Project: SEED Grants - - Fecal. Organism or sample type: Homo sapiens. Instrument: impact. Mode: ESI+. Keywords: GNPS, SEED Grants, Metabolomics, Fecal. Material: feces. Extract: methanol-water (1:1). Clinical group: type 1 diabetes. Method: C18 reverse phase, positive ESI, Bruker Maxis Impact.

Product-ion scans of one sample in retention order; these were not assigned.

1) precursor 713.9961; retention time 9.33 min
115.0796:25 117.0941:29 389.2600:18 399.2204:22 409.2751:22 505.3440:27 679.4772:26 690.4935:47 690.9949:22 710.4927:25 710.9938:24 711.5532:18 712.4925:24 713.9960:999

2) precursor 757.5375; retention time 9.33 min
365.1498:9 445.2447:8 447.3053:11 563.3907:7 727.5104:16 728.0106:14 728.5247:18 729.0140:11 754.0104:21 754.5217:29 755.0141:7 755.5055:7 755.5594:11 757.5397:999

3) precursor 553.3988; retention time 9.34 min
90.9796:80 158.9704:65 216.9291:57 226.9579:48 550.6339:79 551.3560:61 551.6476:49 553.3983:999

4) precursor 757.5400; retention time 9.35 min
117.0940:6 447.3016:6 563.3906:7 727.5056:7 754.0095:10 754.5166:9 755.5782:6 757.5392:999

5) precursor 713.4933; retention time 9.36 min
117.0940:9 409.2812:10 438.2980:11 447.3138:13 505.3487:10 563.3940:9 679.4728:9 690.4894:36 690.9993:32 691.4894:11 709.9753:13 710.4884:23 711.4709:9 713.4936:999

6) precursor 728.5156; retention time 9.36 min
725.5170:893 725.8517:999 726.1858:720 726.5205:373 726.8542:143 728.5175:209

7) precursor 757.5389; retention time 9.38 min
117.0944:6 389.2633:6 447.3039:7 563.3914:6 621.4370:6 757.5397:999

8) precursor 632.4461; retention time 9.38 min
90.9798:16 158.9683:49 226.9581:124 629.1187:18 629.4171:20 629.5095:66 630.4342:53 630.5200:24 630.9302:20 632.4473:999

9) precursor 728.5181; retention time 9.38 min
725.5176:916 725.8520:999 726.1865:747 726.5206:378 726.8561:124 728.5153:124

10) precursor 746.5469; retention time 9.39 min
117.0940:196 175.1383:155 389.2592:221 447.3039:178 505.3482:144 621.4330:144 679.4897:152 713.4968:262 713.9958:283 714.4955:136 725.5181:958 725.8531:999 726.1860:626 726.5211:349

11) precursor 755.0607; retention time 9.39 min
117.0951:600 157.1088:411 175.1388:817 186.1305:453 389.2599:751 447.3043:813 505.3465:989 563.3900:976 621.4359:646 679.4763:536 737.5209:423 751.5291:440 752.5451:387 753.5090:999

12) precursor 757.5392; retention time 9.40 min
389.2620:6 447.3042:9 505.3465:6 563.3893:6 757.5397:999

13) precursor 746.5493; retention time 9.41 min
117.0934:187 175.1388:177 389.2610:275 447.3040:261 505.3461:257 563.3915:210 621.4333:180 679.4767:197 713.4958:241 713.9909:183 725.5164:941 725.8502:999 726.1862:610 726.5203:318

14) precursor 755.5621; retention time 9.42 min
117.0935:737 175.1387:470 186.1290:635 233.1808:463 331.2197:382 389.2642:827 447.3050:999 505.3463:971 563.3947:888 621.4340:844 679.4749:664 737.5195:488 753.5103:480 754.0169:415

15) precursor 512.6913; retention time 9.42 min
400.8505:50 505.3407:61 509.8724:64 512.6918:999

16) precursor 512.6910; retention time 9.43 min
129.9916:53 184.8947:74 510.6821:57 512.6910:999

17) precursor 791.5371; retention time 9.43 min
756.5342:66 757.0333:57 757.5396:999 758.0412:893 758.5441:467 759.0433:173 759.5464:41

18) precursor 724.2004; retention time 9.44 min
409.2783:178 438.3024:233 438.8053:115 447.3020:145 467.3196:136 496.3450:163 554.3824:111 563.4067:110 679.4871:194 720.5006:726 721.0038:999 721.5047:645 722.0130:154 722.5071:171

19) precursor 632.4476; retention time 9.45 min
90.9794:54 158.9675:148 226.9573:529 337.1153:54 362.9378:62 409.2856:45 500.8289:43 629.4569:81 629.5159:129 630.4326:54 630.5076:53 632.4479:999

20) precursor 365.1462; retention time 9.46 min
90.9783:409 158.9690:169 163.0811:37 226.9645:59 243.1066:99 300.8911:37 365.1458:999

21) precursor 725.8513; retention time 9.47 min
117.0946:12 380.2556:10 389.2625:10 409.2776:20 438.3013:16 447.3076:11 467.3197:13 467.8223:15 496.3483:10 496.8459:8 505.3494:12 621.4294:9 679.4774:17 725.8522:999

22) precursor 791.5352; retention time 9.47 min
756.5320:171 757.0330:119 757.5385:999 758.0408:800 758.5422:474 759.0459:176 759.5452:53

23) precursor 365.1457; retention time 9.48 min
90.9793:318 158.9698:217 184.8931:42 226.9570:156 243.1062:75 300.8896:49 363.2216:55 365.1460:999

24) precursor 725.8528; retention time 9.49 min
380.2563:12 389.2659:12 409.2798:10 438.3019:19 447.3017:11 467.3183:11 496.3427:15 505.3474:8 525.3641:12 554.3837:11 621.4320:10 679.4773:13 722.5081:8 725.8508:999

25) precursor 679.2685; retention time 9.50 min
337.1143:491 338.1197:113 365.1463:999 366.1490:243 367.1521:59 677.4874:62

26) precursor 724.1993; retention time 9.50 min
409.2814:98 409.7777:86 438.2980:90 438.8046:81 447.3006:96 467.3211:125 554.3881:106 679.4727:72 720.5018:516 721.0010:999 721.2573:66 721.5059:451 722.0014:207 722.5200:106

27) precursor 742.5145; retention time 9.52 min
117.0944:17 389.2606:16 621.4344:15 679.4775:18 719.5112:22 720.0125:15 725.5195:52 725.8517:30 726.1869:13 737.5244:16 738.5283:14 739.5491:14 739.5853:18 742.5155:999

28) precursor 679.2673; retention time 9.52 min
337.1136:452 338.1171:88 365.1454:999 366.1489:233 677.4834:59

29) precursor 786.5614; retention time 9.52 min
186.1291:8 447.3062:10 679.4828:9 756.5322:26 757.0349:29 757.5377:69 758.0395:39 758.5450:9 783.5636:15 783.6142:20 783.8982:10 784.5633:18 784.6236:14 786.5610:999

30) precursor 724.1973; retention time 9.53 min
380.2548:143 389.2607:182 409.2759:207 438.3000:216 467.3214:171 467.8234:157 525.3637:133 679.4783:131 720.4988:803 721.0018:999 721.2629:153 721.5056:807 722.0038:230 722.5357:154

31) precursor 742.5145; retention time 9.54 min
87.0463:13 389.2598:12 505.3487:9 563.3873:11 679.4698:9 719.5150:27 720.0159:23 725.5182:43 725.8502:26 737.5193:15 739.5148:11 739.5832:13 740.5977:10 742.5161:999

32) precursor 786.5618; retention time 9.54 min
175.1367:5 389.2626:5 447.3072:6 505.3454:6 621.4313:6 679.4866:6 756.5281:9 757.0331:6 757.5355:16 758.0342:8 783.6089:7 786.5611:999

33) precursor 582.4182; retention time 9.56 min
240.9259:79 253.2234:49 255.2394:60 267.1652:34 280.9189:36 283.2723:72 308.9137:65 312.8872:44 330.8966:157 337.1155:30 348.9045:28 580.4111:53 580.5418:30 582.4185:999

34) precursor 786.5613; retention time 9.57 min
117.0945:7 389.2599:7 447.3048:8 505.3488:6 563.3912:7 621.4373:6 679.4755:6 786.5610:999

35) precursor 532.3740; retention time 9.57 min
226.9610:54 240.9243:50 337.1253:42 529.3890:68 530.3867:55 532.3740:999

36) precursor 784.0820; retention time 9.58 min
117.0940:793 175.1380:581 186.1292:518 233.1848:362 389.2614:592 447.3074:777 448.3086:324 505.3446:999 563.3895:671 621.4344:875 679.4799:541 725.5193:341 737.5164:686 781.5917:382

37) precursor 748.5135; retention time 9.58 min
678.6163:59 725.5181:919 725.8516:999 726.1856:716 726.5178:433 726.8542:137 727.2001:56 744.8678:120 745.2014:107 745.5364:176 745.8682:59

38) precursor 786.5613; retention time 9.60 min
389.2607:5 447.3050:7 505.3482:6 621.4371:6 786.5610:999

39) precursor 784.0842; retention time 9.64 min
117.0943:583 157.1087:424 175.1375:517 186.1301:303 233.1818:329 389.2610:896 447.3033:999 505.3482:998 563.3926:849 621.4370:880 622.4404:309 679.4766:658 680.4819:305 737.5181:512

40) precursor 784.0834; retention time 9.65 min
115.0787:328 117.0943:565 175.1379:532 186.1300:516 331.2188:332 389.2609:881 447.3027:927 505.3455:858 563.3893:861 564.3950:352 621.4332:999 622.4329:324 679.4752:757 737.5200:609

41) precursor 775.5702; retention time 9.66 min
117.0940:221 157.1080:182 186.1292:125 389.2582:249 447.3022:311 505.3479:197 563.3862:234 621.4316:198 679.4781:142 737.5280:124 771.5380:221 772.0380:999 772.5402:647 773.0434:301

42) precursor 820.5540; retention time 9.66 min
785.5508:96 786.0547:67 786.5600:999 787.0621:922 787.5636:509 788.0663:179

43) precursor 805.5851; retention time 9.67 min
117.0946:258 175.1377:173 186.1283:112 389.2625:219 447.3046:201 505.3468:186 563.3893:180 564.3940:99 621.4338:140 679.4778:137 802.9096:814 803.2421:999 803.5779:730 803.9111:462

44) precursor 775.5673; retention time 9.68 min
117.0940:89 175.1387:61 313.2059:53 389.2611:96 447.3066:75 505.3472:92 563.3894:84 621.4342:73 679.4718:44 771.5372:218 772.0388:999 772.5374:701 773.0408:294 773.5439:88

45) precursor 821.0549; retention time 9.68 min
785.5503:117 786.0569:91 786.5593:999 787.0614:766 787.5627:371 788.0647:143

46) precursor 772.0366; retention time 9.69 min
117.0937:38 226.9576:73 389.2614:38 447.3063:45 505.3486:54 621.4341:38 725.5184:61 725.8525:71 726.1796:46 769.4461:80 769.9542:45 770.4484:38 770.5320:40 772.0378:999

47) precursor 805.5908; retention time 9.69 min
117.0928:107 389.2608:114 447.3054:177 505.3479:165 563.3923:158 621.4349:101 679.4752:89 771.5333:176 772.0397:139 772.5450:89 802.9083:780 803.2407:999 803.5781:712 803.9131:378

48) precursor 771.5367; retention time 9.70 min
226.9575:54 389.2611:21 563.3893:20 621.4347:21 679.4742:20 725.5201:34 725.8550:45 726.1830:22 748.5389:18 768.8707:20 769.4532:49 769.5356:29 769.9530:36 771.5364:999

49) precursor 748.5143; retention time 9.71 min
725.5153:855 725.8530:999 726.1847:646 726.5206:312 726.8503:130 727.1866:52 744.8640:291 745.1960:343 745.5317:313 745.8673:153 746.2039:80 746.5175:61 748.5172:45

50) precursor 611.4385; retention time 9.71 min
90.9763:41 158.9684:29 216.9288:48 226.9571:29 307.3177:32 308.3057:26 337.1141:27 338.1208:31 608.1785:53 608.4370:35 608.7612:40 609.4202:25 609.7626:26 611.4410:999

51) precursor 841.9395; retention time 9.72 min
226.9573:98 362.9384:53 430.9253:24 438.2973:28 525.3669:31 771.5412:28 772.0287:31 807.5582:23 838.1006:41 838.4882:27 838.5863:77 839.0777:42 839.5883:67 841.9393:999

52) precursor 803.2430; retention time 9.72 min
117.0948:60 157.1101:55 175.1381:97 389.2649:108 447.3030:77 505.3475:74 563.3885:56 621.4345:68 679.4726:58 771.5325:321 772.0369:277 772.5408:119 795.5709:54 803.2424:999

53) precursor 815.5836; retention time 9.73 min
117.0938:14 447.3037:10 505.3479:8 563.3851:9 621.4292:9 785.5529:21 786.0550:11 786.5609:88 787.0624:60 787.5593:19 813.3322:11 813.4811:14 813.9854:14 815.5815:999

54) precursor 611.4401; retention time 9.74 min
200.9577:22 216.9281:21 226.9580:47 255.2406:22 307.3210:61 308.3027:27 322.8806:22 337.1154:47 607.9269:48 608.1799:21 608.4351:60 608.6860:30 609.3965:24 611.4425:999

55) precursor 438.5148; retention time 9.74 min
185.8921:32 438.5156:999

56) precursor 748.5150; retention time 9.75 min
226.9568:68 678.6260:44 725.5161:836 725.8524:999 726.1851:654 726.5224:334 726.8541:135 727.1952:66 744.8681:393 745.2020:543 745.5336:473 745.8679:209 746.1983:85

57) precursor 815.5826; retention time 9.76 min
117.0944:7 389.2627:7 447.3070:7 505.3493:10 563.3890:6 621.4304:7 786.5576:7 815.5830:999

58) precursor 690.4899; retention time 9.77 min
158.9697:23 216.9288:55 226.9585:66 352.9033:16 365.1443:16 687.4810:27 687.5520:45 687.9841:16 688.4524:27 690.4901:999

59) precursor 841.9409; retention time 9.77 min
117.0949:16 215.1524:16 226.9560:82 362.9352:21 438.3041:23 815.5837:56 816.0897:37 816.5913:19 838.5792:48 838.8293:17 839.0800:38 839.5878:59 840.0917:22 841.9402:999

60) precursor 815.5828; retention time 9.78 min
447.3057:6 505.3468:8 563.3925:7 621.4348:5 815.5825:999
